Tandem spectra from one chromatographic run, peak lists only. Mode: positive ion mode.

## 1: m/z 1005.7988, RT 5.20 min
  110.072/0.180
  183.149/0.382
  211.143/0.279
  226.119/1.000
  268.131/0.275
  286.139/0.371
  323.170/0.393
  327.165/0.258
  339.201/0.193
  436.251/0.234
  453.245/0.250
  507.222/0.188
  511.283/0.227
  624.375/0.273

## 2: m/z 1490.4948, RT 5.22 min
  183.150/0.279
  226.120/1.000
  268.127/0.336
  286.138/0.343
  327.164/0.250
  381.214/0.335
  399.223/0.754
  436.258/0.634
  511.290/0.314
  598.305/0.351
  624.381/0.387
  1059.612/0.270
  1143.649/0.349
  1293.036/0.375

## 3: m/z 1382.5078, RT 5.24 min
  226.119/0.348
  244.166/0.439
  268.165/0.370
  367.235/0.499
  410.239/0.842
  453.242/0.355
  473.238/0.408
  566.328/0.443
  683.372/0.335
  1167.609/0.523
  1284.707/0.344
  1363.721/1.000
  1364.730/0.711
  1365.738/0.463

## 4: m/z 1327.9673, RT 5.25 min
  183.147/0.364
  211.142/0.288
  226.118/1.000
  268.126/0.527
  286.138/0.637
  381.213/0.486
  399.224/0.562
  436.253/0.612
  437.260/0.305
  470.238/0.279
  511.289/0.312
  624.367/0.349
  1059.614/0.282
  1060.602/0.334

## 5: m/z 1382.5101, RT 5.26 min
  211.144/0.361
  268.166/0.479
  367.233/0.433
  410.237/0.608
  460.219/0.380
  473.238/0.332
  566.328/0.547
  578.300/0.359
  584.305/0.385
  736.365/0.431
  1167.607/0.350
  1363.727/1.000
  1364.731/0.673
  1365.736/0.408

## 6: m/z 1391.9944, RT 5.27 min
  211.142/0.539
  226.117/0.581
  244.165/0.534
  367.241/0.292
  460.219/0.763
  584.307/0.299
  736.366/0.607
  737.378/0.310
  1167.598/0.385
  1168.611/0.401
  1363.726/1.000
  1364.727/0.788
  1365.726/0.308
  1391.990/0.345

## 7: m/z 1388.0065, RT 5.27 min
  226.117/0.585
  244.167/0.388
  268.167/0.748
  367.237/0.387
  410.240/0.562
  465.211/0.423
  584.812/0.363
  682.371/0.372
  682.877/0.499
  736.360/0.415
  1167.602/0.528
  1363.725/1.000
  1364.731/0.810
  1365.726/0.442

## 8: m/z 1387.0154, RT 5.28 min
  183.148/0.569
  211.144/0.623
  226.119/0.689
  244.168/0.532
  268.169/0.593
  367.236/0.488
  410.240/0.426
  453.242/0.443
  473.238/0.436
  578.299/0.534
  736.362/0.631
  1363.724/0.910
  1364.736/1.000
  1365.741/0.605

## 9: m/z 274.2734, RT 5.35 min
  84.961/0.064
  88.076/0.051
  102.109/0.051
  106.088/0.137
  107.092/0.067
  127.078/0.068
  159.953/0.066
  183.076/0.051
  219.057/0.056
  226.979/0.052
  231.134/0.055
  256.262/0.219
  257.273/0.089
  274.273/1.000

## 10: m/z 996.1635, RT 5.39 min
  183.147/0.462
  197.132/0.247
  198.121/0.219
  211.145/0.412
  226.120/1.000
  268.127/0.254
  323.171/0.211
  354.176/0.434
  420.222/0.211
  436.247/0.230
  453.240/0.347
  507.225/0.219
  566.323/0.199
  624.367/0.378

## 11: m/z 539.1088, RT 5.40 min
  230.006/0.048
  361.059/0.043
  365.003/0.037
  372.886/0.039
  406.107/0.059
  431.069/0.039
  454.099/0.039
  466.986/0.043
  480.092/0.124
  482.092/0.070
  494.044/0.039
  509.104/0.047
  537.093/0.042
  539.110/1.000

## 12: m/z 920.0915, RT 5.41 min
  183.147/0.333
  197.129/0.181
  211.145/0.465
  226.119/1.000
  226.156/0.201
  282.180/0.191
  323.172/0.238
  354.177/0.217
  436.256/0.185
  453.244/0.210
  574.832/0.192
  624.371/0.212
  641.380/0.252
  697.367/0.175

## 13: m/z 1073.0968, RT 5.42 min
  110.071/0.202
  183.149/0.407
  198.122/0.241
  211.144/0.250
  226.119/1.000
  226.154/0.197
  323.171/0.354
  354.175/0.216
  436.256/0.304
  511.293/0.235
  598.303/0.228
  624.365/0.211
  640.393/0.227
  905.488/0.186

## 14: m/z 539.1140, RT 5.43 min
  226.965/0.072
  341.242/0.127
  349.074/0.069
  373.940/0.065
  396.860/0.079
  420.080/0.068
  424.086/0.111
  445.125/0.073
  450.091/0.136
  480.097/0.244
  481.103/0.142
  482.106/0.099
  537.089/0.089
  539.110/1.000

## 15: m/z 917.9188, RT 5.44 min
  136.075/0.228
  183.149/0.481
  198.120/0.243
  211.145/0.328
  226.118/1.000
  323.172/0.376
  354.178/0.243
  436.258/0.256
  507.220/0.234
  511.291/0.249
  583.832/0.236
  640.393/0.230
  640.879/0.235
  697.376/0.260

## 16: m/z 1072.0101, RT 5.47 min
  110.070/0.214
  183.148/0.371
  211.144/0.515
  226.118/1.000
  257.121/0.170
  309.151/0.203
  323.170/0.171
  327.167/0.287
  354.172/0.170
  436.253/0.295
  453.243/0.174
  511.286/0.205
  624.375/0.201
  640.876/0.186

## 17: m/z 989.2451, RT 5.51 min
  101.071/0.212
  183.150/0.702
  211.144/0.391
  217.132/0.210
  226.118/1.000
  309.157/0.295
  323.167/0.234
  396.224/0.223
  598.303/0.385
  624.365/0.300
  640.378/0.430
  697.372/0.198
  753.441/0.200
  905.492/0.212

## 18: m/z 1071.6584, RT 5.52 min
  169.134/0.195
  183.149/0.451
  211.145/0.388
  226.120/1.000
  227.122/0.319
  323.175/0.232
  327.163/0.220
  436.255/0.226
  483.297/0.211
  507.226/0.239
  511.286/0.207
  598.296/0.257
  697.368/0.288
  946.533/0.195

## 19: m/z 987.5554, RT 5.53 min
  110.072/0.270
  169.132/0.186
  183.150/0.352
  211.144/0.214
  226.117/1.000
  327.164/0.185
  436.253/0.302
  453.241/0.209
  511.282/0.217
  598.302/0.217
  624.371/0.192
  640.382/0.192
  640.880/0.264
  753.436/0.193

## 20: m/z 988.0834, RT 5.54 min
  181.096/0.171
  183.150/0.286
  211.144/0.333
  226.118/1.000
  252.109/0.162
  280.168/0.201
  323.173/0.340
  408.264/0.222
  436.256/0.217
  511.281/0.182
  583.832/0.222
  631.375/0.169
  640.377/0.361
  640.884/0.181

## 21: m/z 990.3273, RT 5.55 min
  159.093/0.205
  169.131/0.185
  183.147/0.387
  211.144/0.639
  226.120/1.000
  323.171/0.258
  339.203/0.250
  354.171/0.288
  436.253/0.260
  507.220/0.250
  511.290/0.210
  598.299/0.177
  624.376/0.202
  640.372/0.172

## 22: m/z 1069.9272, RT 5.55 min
  115.083/0.207
  183.151/0.423
  198.129/0.282
  211.145/0.246
  212.146/0.183
  226.117/1.000
  323.167/0.220
  354.175/0.206
  356.186/0.183
  436.254/0.197
  453.247/0.186
  598.292/0.234
  624.364/0.289
  663.411/0.185

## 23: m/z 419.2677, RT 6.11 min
  211.101/0.096
  229.113/0.250
  247.123/0.589
  248.124/0.083
  265.131/1.000
  266.136/0.078
  283.142/0.068

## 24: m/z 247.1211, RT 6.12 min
  104.059/0.127
  116.045/0.097
  128.970/0.135
  133.068/0.103
  163.026/0.102
  165.021/0.099
  171.055/0.108
  173.011/0.103
  194.862/0.149
  211.100/0.687
  229.074/0.100
  229.109/0.630
  230.119/0.140
  247.123/1.000

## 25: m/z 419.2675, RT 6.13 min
  211.102/0.134
  229.112/0.231
  247.122/0.592
  248.127/0.088
  265.133/1.000
  266.138/0.062
  283.144/0.157
  401.255/0.040
  419.262/0.043

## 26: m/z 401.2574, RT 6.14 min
  167.035/0.045
  173.090/0.048
  174.975/0.067
  211.103/0.106
  229.108/0.075
  247.083/0.060
  247.123/0.432
  248.128/0.125
  249.154/0.049
  265.131/1.000
  266.139/0.168
  283.142/0.195
  309.172/0.072
  327.184/0.043

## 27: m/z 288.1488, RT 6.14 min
  140.946/0.062
  170.095/0.074
  179.060/0.061
  195.015/0.061
  197.085/0.063
  211.104/0.165
  212.909/0.062
  229.112/0.257
  242.197/0.108
  247.123/0.690
  248.126/0.146
  265.131/1.000
  266.135/0.152
  267.136/0.076

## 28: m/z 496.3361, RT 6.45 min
  88.038/0.060
  124.999/0.078
  163.028/0.065
  184.074/1.000
  185.075/0.172
  220.134/0.059
  239.129/0.076
  275.153/0.139
  293.165/0.100
  322.174/0.068
  348.945/0.083
  394.076/0.084
  441.075/0.065
  496.335/0.068

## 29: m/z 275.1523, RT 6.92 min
  84.955/0.024
  106.981/0.027
  107.006/0.018
  118.061/0.028
  131.000/0.021
  145.012/0.021
  212.135/0.021
  239.135/0.173
  240.132/0.036
  257.142/0.307
  258.047/0.019
  258.145/0.041
  273.143/0.019
  275.153/1.000

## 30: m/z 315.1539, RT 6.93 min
  190.968/0.056
  227.031/0.048
  239.132/0.258
  247.161/0.049
  251.074/0.087
  255.102/0.062
  257.143/0.421
  258.150/0.072
  269.082/0.079
  275.153/1.000
  276.150/0.061
  279.143/0.059
  291.119/0.049
  293.164/0.429

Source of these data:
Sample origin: Homo sapiens
Mass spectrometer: maXis
This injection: method: positive ESI, C18 RP-UPLC, maXis Impact, 5 uL injection; material: breast milk; clinical group: healthy; extract: methanol-water (4:1)
MassIVE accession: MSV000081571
